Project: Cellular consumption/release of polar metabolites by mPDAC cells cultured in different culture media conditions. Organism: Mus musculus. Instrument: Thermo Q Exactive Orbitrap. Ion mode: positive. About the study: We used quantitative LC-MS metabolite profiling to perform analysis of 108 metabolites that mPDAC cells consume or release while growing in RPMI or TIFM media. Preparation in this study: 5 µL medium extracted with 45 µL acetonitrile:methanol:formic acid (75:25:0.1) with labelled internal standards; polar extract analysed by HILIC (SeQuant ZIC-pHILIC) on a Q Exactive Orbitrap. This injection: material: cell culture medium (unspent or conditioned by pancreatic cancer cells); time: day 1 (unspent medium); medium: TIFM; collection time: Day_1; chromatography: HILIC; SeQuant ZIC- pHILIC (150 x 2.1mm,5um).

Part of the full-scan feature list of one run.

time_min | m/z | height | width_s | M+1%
2.43 | 190.144 | 1.6e5 | 10 | -
2.43 | 384.224 | 1.2e5 | 8 | -
2.43 | 457.431 | 8.7e4 | 13 | -
2.43 | 161.097 | 8.1e4 | 20 | -
2.45 | 283.176 | 8.2e5 | 8 | 17
2.45 | 259.155 | 2.1e5 | 10 | -
2.45 | 360.363 | 1.8e5 | 26 | -
2.45 | 485.273 | 1.2e5 | 22 | -
2.45 | 209.139 | 1.2e5 | 7 | -
2.45 | 583.257 | 8.5e4 | 7 | -
2.45 | 350.318 | 7.7e4 | 7 | -
2.46 | 654.440 | 4.1e5 | 8 | 29
2.46 | 156.139 | 3.7e5 | 12 | -
2.46 | 128.107 | 2.1e5 | 10 | -
2.46 | 682.470 | 1.9e5 | 6 | -
2.46 | 219.143 | 1.9e5 | 9 | -
2.46 | 400.379 | 1.5e5 | 37 | -
2.46 | 230.176 | 1.5e5 | 5 | -
2.46 | 232.155 | 1.0e5 | 11 | -
2.46 | 453.345 | 9.7e4 | 10 | -
2.46 | 326.379 | 8.8e4 | 18 | -
2.46 | 530.424 | 8.7e4 | 5 | -
2.46 | 398.364 | 8.0e4 | 25 | -
2.48 | 280.176 | 3.2e5 | 5 | -
2.48 | 135.081 | 3.2e5 | 11 | -
2.48 | 200.146 | 3.0e5 | 8 | -
2.48 | 340.260 | 2.6e5 | 7 | -
2.48 | 215.128 | 2.6e5 | 7 | -
2.48 | 236.167 | 2.5e5 | 8 | -
2.48 | 234.134 | 2.1e5 | 7 | -
2.48 | 320.366 | 2.0e5 | 32 | -
2.48 | 245.139 | 2.0e5 | 6 | -
2.48 | 306.182 | 2.0e5 | 12 | -
2.48 | 201.113 | 1.9e5 | 11 | -
2.48 | 165.076 | 1.8e5 | 7 | -
2.48 | 261.131 | 1.7e5 | 7 | -
2.48 | 420.150 | 1.5e5 | 8 | -
2.48 | 250.166 | 1.5e5 | 6 | -
2.48 | 430.390 | 1.5e5 | 39 | -
2.48 | 218.156 | 1.5e5 | 6 | -
2.48 | 193.157 | 1.4e5 | 10 | -
2.48 | 354.140 | 1.3e5 | 6 | -
2.48 | 323.171 | 1.3e5 | 7 | -
2.48 | 231.124 | 1.3e5 | 6 | -
2.48 | 176.108 | 1.2e5 | 10 | -
2.48 | 420.426 | 1.1e5 | 7 | -
2.48 | 262.144 | 9.7e4 | 28 | -
2.48 | 132.102 | 9.6e4 | 36 | -
2.48 | 503.379 | 8.5e4 | 6 | -
2.48 | 171.138 | 5.7e4 | 28 | -
2.50 | 261.122 | 7.8e5 | 14 | 15
2.50 | 165.114 | 5.0e5 | 10 | -
2.50 | 205.147 | 2.8e5 | 7 | -
2.50 | 279.145 | 2.5e5 | 8 | -
2.50 | 173.129 | 2.1e5 | 8 | -
2.50 | 296.171 | 2.1e5 | 7 | -
2.50 | 127.087 | 2.0e5 | 36 | -
2.50 | 374.172 | 1.9e5 | 5 | -
2.50 | 202.087 | 1.8e5 | 7 | -
2.50 | 121.097 | 1.5e5 | 6 | -
2.50 | 218.139 | 1.4e5 | 11 | -
2.50 | 320.208 | 1.4e5 | 6 | -
2.50 | 177.113 | 1.4e5 | 8 | -
2.50 | 428.374 | 1.2e5 | 34 | -
2.50 | 155.107 | 1.1e5 | 12 | -
2.50 | 186.113 | 1.1e5 | 20 | -
2.50 | 216.160 | 1.1e5 | 6 | -
2.50 | 196.097 | 1.0e5 | 6 | -
2.50 | 170.118 | 1.0e5 | 13 | -
2.50 | 266.160 | 8.5e4 | 6 | -
2.50 | 174.909 | 8.5e4 | 7 | -
2.50 | 240.171 | 7.8e4 | 23 | -
2.50 | 356.373 | 7.4e4 | 62 | -
2.50 | 437.433 | 7.1e4 | 10 | -
2.50 | 156.102 | 6.7e4 | 8 | -
2.52 | 124.087 | 7.9e5 | 54 | -
2.52 | 184.061 | 5.3e5 | 11 | -
2.52 | 280.166 | 4.3e5 | 12 | 15
2.52 | 266.197 | 3.1e5 | 11 | -
2.52 | 149.119 | 2.6e5 | 11 | -
2.52 | 302.148 | 1.8e5 | 11 | -
2.52 | 228.124 | 1.3e5 | 25 | -
2.52 | 246.171 | 1.2e5 | 18 | -
2.52 | 201.160 | 1.1e5 | 13 | -
2.52 | 133.086 | 1.1e5 | 11 | -
2.52 | 225.124 | 9.6e4 | 14 | -
2.52 | 592.500 | 8.8e4 | 11 | -
2.52 | 354.337 | 7.7e4 | 28 | -
2.54 | 711.575 | 3.6e5 | 23 | 42
2.54 | 683.543 | 2.4e5 | 14 | 36
2.54 | 739.607 | 1.5e5 | 27 | -
2.54 | 199.181 | 1.4e5 | 73 | -
2.54 | 131.163 | 8.3e4 | 57 | -
2.56 | 194.085 | 8.4e5 | 47 | 11
2.56 | 166.050 | 7.4e4 | 12 | -
2.56 | 244.119 | 5.8e4 | 20 | -
2.56 | 934.641 | 5.5e4 | 24 | -
2.58 | 169.134 | 1.8e5 | 30 | -
2.58 | 158.082 | 1.5e5 | 18 | -
2.58 | 100.076 | 1.1e5 | 27 | -
